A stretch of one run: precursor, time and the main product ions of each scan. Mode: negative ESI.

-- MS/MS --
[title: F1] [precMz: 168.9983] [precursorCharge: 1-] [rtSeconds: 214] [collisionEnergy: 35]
# mz | INTENSITY
76.9687 | 5
94.9793 | 5
150.9878 | 100
152.9672 | 19
168.9985 | 57

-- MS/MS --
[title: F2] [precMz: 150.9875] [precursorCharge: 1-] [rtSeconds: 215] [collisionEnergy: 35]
# mz | INTENSITY
61.0195 | 3
66.0085 | 5
80.9156 | 5
80.9639 | 22
82.0398 | 5
93.0000 | 4
109.0393 | 4
136.0155 | 15
150.9879 | 100

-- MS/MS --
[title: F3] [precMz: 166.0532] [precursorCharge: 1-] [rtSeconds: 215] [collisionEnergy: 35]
# mz | INTENSITY
79.9561 | 47
80.9639 | 3
166.0535 | 100

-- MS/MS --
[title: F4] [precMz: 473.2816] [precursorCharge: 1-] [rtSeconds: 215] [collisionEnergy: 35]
# mz | INTENSITY
92.0378 | 1
113.1206 | 1
205.1593 | 7
218.0251 | 4
254.0311 | 1
267.1162 | 1
391.3149 | 1
418.0345 | 1
457.2514 | 5
473.2824 | 100

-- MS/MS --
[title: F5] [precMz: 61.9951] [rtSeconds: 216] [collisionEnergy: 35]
# mz | INTENSITY
60.9919 | 1
61.9871 | 100
61.9952 | 43

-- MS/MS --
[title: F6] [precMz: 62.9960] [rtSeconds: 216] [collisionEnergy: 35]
# mz | INTENSITY
60.9919 | 1
62.9961 | 100

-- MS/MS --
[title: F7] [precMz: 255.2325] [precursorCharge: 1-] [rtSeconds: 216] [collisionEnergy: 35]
# mz | INTENSITY
255.2326 | 100

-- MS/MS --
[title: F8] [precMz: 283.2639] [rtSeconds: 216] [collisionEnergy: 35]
# mz | INTENSITY
283.2639 | 100

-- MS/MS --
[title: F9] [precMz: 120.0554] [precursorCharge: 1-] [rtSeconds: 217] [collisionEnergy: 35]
# mz | INTENSITY
61.9871 | 5
79.0288 | 5
93.0330 | 5
120.0555 | 100

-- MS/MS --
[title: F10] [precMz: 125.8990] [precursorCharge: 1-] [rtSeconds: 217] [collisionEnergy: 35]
# mz | INTENSITY
60.9857 | 3
61.0357 | 3
66.0439 | 3
69.0816 | 3
125.8987 | 100

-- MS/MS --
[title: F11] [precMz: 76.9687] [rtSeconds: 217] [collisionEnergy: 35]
# mz | INTENSITY
59.9660 | 3
59.9840 | 2
76.9688 | 100

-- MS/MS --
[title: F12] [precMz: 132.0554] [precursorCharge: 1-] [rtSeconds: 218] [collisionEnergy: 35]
# mz | INTENSITY
56.0453 | 6
65.0133 | 11
67.0289 | 66
77.0132 | 12
78.9479 | 9
78.9506 | 7
80.0658 | 6
81.0445 | 17
91.0289 | 100
93.0000 | 17
100.0249 | 6
105.0444 | 26
132.0556 | 74

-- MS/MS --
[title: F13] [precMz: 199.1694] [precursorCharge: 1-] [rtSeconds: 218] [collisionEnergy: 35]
# mz | INTENSITY
55.0634 | 3
65.0133 | 3
65.9606 | 2
79.0457 | 2
80.0088 | 3
80.9121 | 3
84.9064 | 2
105.9683 | 3
151.8060 | 3
157.7996 | 3
158.9726 | 4
199.1697 | 100

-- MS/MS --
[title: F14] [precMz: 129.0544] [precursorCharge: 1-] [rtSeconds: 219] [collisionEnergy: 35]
# mz | INTENSITY
63.0217 | 45
83.0488 | 71
104.0302 | 48
129.0544 | 100

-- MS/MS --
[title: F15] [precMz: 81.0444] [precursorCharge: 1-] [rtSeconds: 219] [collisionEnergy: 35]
# mz | INTENSITY
64.0180 | 5
65.0133 | 20
81.0446 | 100

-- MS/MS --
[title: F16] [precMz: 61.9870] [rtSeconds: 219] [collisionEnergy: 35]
# mz | INTENSITY
60.9919 | 1
61.9871 | 100
61.9952 | 43

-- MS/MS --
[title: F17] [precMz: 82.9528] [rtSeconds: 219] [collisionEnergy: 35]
# mz | INTENSITY
66.9580 | 6
82.9529 | 100

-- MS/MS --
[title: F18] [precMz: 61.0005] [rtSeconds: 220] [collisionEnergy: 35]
# mz | INTENSITY
60.9918 | 100

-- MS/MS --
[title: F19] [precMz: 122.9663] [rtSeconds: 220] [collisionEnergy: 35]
# mz | INTENSITY
56.9945 | 40
58.0286 | 14
59.9840 | 13
65.0132 | 9
72.9307 | 6
79.9561 | 12
81.0445 | 100
82.0285 | 24
82.9528 | 8
96.0443 | 8
101.0017 | 6
103.9181 | 7
105.0301 | 8
113.0248 | 7

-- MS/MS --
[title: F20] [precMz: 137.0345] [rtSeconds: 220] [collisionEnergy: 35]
# mz | INTENSITY
64.9690 | 4
79.9561 | 30
93.0445 | 100
137.0345 | 20

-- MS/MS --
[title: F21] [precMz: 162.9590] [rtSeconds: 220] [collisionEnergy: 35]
# mz | INTENSITY
56.9946 | 100
82.0398 | 5
121.0509 | 23
122.9665 | 38
136.0505 | 5
140.9772 | 29
162.9591 | 11

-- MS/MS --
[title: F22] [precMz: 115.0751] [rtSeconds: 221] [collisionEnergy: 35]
# mz | INTENSITY
66.8848 | 4
71.0126 | 10
71.0488 | 17
73.0393 | 15
97.0279 | 5
97.9301 | 38
115.0752 | 100

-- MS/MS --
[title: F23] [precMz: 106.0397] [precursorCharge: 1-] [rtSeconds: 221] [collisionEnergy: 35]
# mz | INTENSITY
59.0537 | 1
59.9952 | 1
64.0180 | 9
65.0133 | 14
106.0398 | 100

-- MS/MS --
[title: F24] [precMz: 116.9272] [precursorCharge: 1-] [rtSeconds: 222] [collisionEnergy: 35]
# mz | INTENSITY
99.9246 | 19
116.9273 | 100

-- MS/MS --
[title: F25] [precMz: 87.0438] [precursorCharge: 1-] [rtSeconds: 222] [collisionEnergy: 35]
# mz | INTENSITY
56.2381 | 1
63.5735 | 1
64.3240 | 1
69.1347 | 1
71.5376 | 1
72.0979 | 2
87.0439 | 100

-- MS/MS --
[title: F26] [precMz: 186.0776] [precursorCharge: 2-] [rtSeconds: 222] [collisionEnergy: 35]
# mz | INTENSITY
52.1197 | 17
54.0317 | 14
56.3833 | 15
64.4798 | 14
68.4601 | 14
72.2450 | 16
72.2681 | 14
80.9156 | 24
81.1994 | 17
86.6473 | 18
110.5321 | 14
111.6989 | 15
121.0508 | 100
123.6545 | 15
125.0960 | 75
132.0560 | 14
135.1187 | 16
151.2706 | 14
159.0671 | 39
186.0779 | 43
218.2575 | 62
302.0369 | 18

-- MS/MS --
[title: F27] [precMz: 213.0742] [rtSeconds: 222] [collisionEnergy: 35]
# mz | INTENSITY
63.9612 | 10
64.9690 | 21
65.9684 | 1
66.9648 | 1
92.0493 | 3
93.0526 | 3
136.0427 | 3
137.0463 | 2
141.0005 | 4
142.0040 | 5
146.0963 | 1
147.0998 | 7
148.1121 | 2
149.1154 | 12
156.0114 | 1
157.0150 | 2
213.0779 | 100

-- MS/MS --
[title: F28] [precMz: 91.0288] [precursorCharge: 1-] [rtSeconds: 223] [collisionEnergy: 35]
# mz | INTENSITY
50.0024 | 22
59.9661 | 5
64.0181 | 4
65.0133 | 1
74.9895 | 23
75.9609 | 5
75.9974 | 1
91.0289 | 100

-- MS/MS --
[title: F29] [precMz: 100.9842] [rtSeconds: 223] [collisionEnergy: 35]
# mz | INTENSITY
53.0541 | 12
56.9946 | 100
60.8938 | 12
60.9920 | 24
69.9466 | 11
74.9926 | 32
79.1035 | 14
79.1105 | 14
84.9498 | 25

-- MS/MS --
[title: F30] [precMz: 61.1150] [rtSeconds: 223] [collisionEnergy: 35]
# mz | INTENSITY
60.9919 | 100

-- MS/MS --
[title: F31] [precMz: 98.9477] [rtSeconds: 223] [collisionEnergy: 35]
# mz | INTENSITY
57.0333 | 1
82.9529 | 2
98.9478 | 100

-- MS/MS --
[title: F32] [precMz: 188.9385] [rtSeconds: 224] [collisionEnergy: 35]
# mz | INTENSITY
56.9945 | 93
59.9840 | 18
82.9529 | 5
147.0664 | 6
162.9590 | 7
188.9385 | 100

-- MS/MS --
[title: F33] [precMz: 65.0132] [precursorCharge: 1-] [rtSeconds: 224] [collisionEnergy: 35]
# mz | INTENSITY
64.0054 | 3
64.9690 | 2
65.0133 | 100

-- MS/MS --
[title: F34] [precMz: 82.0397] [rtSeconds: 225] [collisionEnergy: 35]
# mz | INTENSITY
64.0179 | 4
65.0129 | 2
65.9972 | 9
66.0085 | 9
66.0167 | 4
66.9579 | 7
78.1122 | 3
82.0397 | 100

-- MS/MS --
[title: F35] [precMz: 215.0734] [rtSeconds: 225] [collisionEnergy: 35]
# mz | INTENSITY
65.9570 | 9
66.9648 | 21
85.0282 | 23
92.0494 | 3
93.0526 | 4
112.0154 | 4
113.0232 | 3
138.0384 | 3
139.0416 | 2
142.9963 | 4
143.9997 | 5
144.0080 | 4
147.0999 | 9
149.1155 | 14
158.0074 | 2
159.0108 | 2
215.0735 | 100

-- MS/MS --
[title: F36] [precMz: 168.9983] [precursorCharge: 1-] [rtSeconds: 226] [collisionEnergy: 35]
# mz | INTENSITY
76.9688 | 5
94.9793 | 5
150.9878 | 100
152.9671 | 18
168.9985 | 56

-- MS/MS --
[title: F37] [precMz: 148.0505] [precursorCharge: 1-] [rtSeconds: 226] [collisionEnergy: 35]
# mz | INTENSITY
65.0133 | 21
78.9175 | 20
92.0493 | 80
106.0398 | 36
113.8710 | 16
115.0273 | 14
146.0966 | 99
148.0507 | 100

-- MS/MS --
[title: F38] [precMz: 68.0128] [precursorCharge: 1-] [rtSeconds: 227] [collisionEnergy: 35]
# mz | INTENSITY
50.0024 | 41
65.9973 | 3
68.0129 | 100

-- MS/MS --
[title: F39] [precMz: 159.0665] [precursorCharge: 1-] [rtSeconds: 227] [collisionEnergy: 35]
# mz | INTENSITY
59.0126 | 7
61.9871 | 6
65.0133 | 24
74.9925 | 9
78.9176 | 100
89.0131 | 5
90.0087 | 6
91.0289 | 6
93.0526 | 14
97.0645 | 4
106.0398 | 21
113.0960 | 8
115.0751 | 17
118.0399 | 16
118.9408 | 39
119.0477 | 10
132.0555 | 33
136.9515 | 8
159.0663 | 39

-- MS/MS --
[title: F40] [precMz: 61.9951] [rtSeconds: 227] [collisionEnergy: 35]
# mz | INTENSITY
60.9918 | 1
61.9871 | 100
61.9952 | 41

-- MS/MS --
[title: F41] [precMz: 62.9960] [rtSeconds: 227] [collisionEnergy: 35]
# mz | INTENSITY
62.9961 | 100

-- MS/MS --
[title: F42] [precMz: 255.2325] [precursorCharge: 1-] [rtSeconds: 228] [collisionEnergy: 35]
# mz | INTENSITY
255.2327 | 100

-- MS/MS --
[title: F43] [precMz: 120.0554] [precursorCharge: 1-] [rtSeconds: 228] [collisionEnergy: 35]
# mz | INTENSITY
61.9871 | 4
65.0132 | 3
72.0148 | 2
79.0288 | 4
102.9726 | 2
105.0323 | 2
120.0555 | 100

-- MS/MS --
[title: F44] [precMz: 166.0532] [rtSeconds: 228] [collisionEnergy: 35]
# mz | INTENSITY
79.9561 | 46
80.9639 | 3
166.0534 | 100

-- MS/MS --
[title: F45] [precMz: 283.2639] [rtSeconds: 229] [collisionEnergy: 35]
# mz | INTENSITY
283.2640 | 100

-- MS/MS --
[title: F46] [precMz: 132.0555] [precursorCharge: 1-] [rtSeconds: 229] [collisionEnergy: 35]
# mz | INTENSITY
64.0180 | 9
65.0132 | 15
67.0289 | 77
74.0121 | 6
77.0133 | 14
81.0446 | 16
86.8790 | 6
91.0289 | 100
93.0000 | 12
97.9211 | 7
105.0446 | 32
111.1415 | 6
132.0556 | 94

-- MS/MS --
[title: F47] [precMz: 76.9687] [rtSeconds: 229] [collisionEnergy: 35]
# mz | INTENSITY
59.9661 | 3
59.9840 | 4
76.9688 | 100

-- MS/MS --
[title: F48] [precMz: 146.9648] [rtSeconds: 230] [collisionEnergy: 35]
# mz | INTENSITY
61.9871 | 100
65.0133 | 4

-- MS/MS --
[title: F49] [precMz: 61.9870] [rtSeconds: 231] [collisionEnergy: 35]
# mz | INTENSITY
60.9919 | 1
61.9871 | 100
61.9952 | 39

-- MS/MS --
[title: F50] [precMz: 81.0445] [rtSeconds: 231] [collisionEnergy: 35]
# mz | INTENSITY
64.0180 | 5
65.0133 | 19
81.0445 | 100

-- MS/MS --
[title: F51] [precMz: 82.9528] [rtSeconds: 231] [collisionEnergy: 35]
# mz | INTENSITY
66.9580 | 5
82.9529 | 100

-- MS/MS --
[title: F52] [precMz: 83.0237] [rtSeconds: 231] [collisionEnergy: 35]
# mz | INTENSITY
66.9580 | 26
83.0238 | 100

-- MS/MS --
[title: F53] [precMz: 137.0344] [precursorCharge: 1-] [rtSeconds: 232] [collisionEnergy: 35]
# mz | INTENSITY
79.9561 | 21
93.0445 | 100
137.0345 | 26

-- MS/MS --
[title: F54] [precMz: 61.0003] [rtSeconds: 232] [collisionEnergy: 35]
# mz | INTENSITY
60.9918 | 100

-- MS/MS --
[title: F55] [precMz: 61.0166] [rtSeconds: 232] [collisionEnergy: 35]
# mz | INTENSITY
60.9918 | 100

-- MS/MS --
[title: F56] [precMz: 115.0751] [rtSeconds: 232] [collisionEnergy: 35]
# mz | INTENSITY
56.0834 | 4
71.0125 | 7
71.0488 | 13
73.0394 | 11
74.9925 | 5
76.0528 | 4
97.9301 | 38
107.0866 | 4
115.0752 | 100

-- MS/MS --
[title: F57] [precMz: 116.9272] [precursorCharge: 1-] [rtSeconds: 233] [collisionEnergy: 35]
# mz | INTENSITY
99.9245 | 19
116.9273 | 100

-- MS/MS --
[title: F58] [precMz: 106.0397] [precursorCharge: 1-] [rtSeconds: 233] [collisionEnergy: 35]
# mz | INTENSITY
59.9952 | 1
64.0180 | 10
65.0133 | 14
106.0398 | 100

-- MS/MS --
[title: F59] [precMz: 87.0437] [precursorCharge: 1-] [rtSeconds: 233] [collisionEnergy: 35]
# mz | INTENSITY
58.2702 | 1
66.2202 | 2
69.1890 | 2
72.0949 | 2
72.1499 | 2
72.3000 | 2
77.4622 | 2
82.5736 | 2
87.0439 | 100

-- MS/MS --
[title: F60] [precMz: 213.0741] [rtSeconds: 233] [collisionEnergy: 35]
# mz | INTENSITY
63.9612 | 9
64.9690 | 21
65.9684 | 2
92.0493 | 3
93.0527 | 3
136.0427 | 2
137.0462 | 2
141.0005 | 4
142.0041 | 5
146.0966 | 1
147.0998 | 7
148.1123 | 1
149.1155 | 12
156.0116 | 2
157.0152 | 2
213.0780 | 100

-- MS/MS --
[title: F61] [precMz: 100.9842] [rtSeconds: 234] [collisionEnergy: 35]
# mz | INTENSITY
56.9945 | 100
60.9919 | 43
69.0982 | 16
74.9925 | 45
84.9498 | 31

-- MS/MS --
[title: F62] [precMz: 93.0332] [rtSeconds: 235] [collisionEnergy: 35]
# mz | INTENSITY
65.0133 | 4
65.0385 | 2
65.9973 | 3
66.0337 | 1
72.0697 | 1
72.0724 | 1
72.0752 | 1
72.1001 | 1
73.0103 | 5
74.9895 | 2
93.0333 | 100

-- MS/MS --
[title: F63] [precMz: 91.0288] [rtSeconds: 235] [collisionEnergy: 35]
# mz | INTENSITY
50.0024 | 22
58.9656 | 1
59.0126 | 2
59.9661 | 4
64.0181 | 5
65.0132 | 2
74.9895 | 30
75.9609 | 6
76.9690 | 1
76.9907 | 1
91.0289 | 100

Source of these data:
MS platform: Q Exactive
This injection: run type: blank; method: HILIC negative mode DDA
Dataset: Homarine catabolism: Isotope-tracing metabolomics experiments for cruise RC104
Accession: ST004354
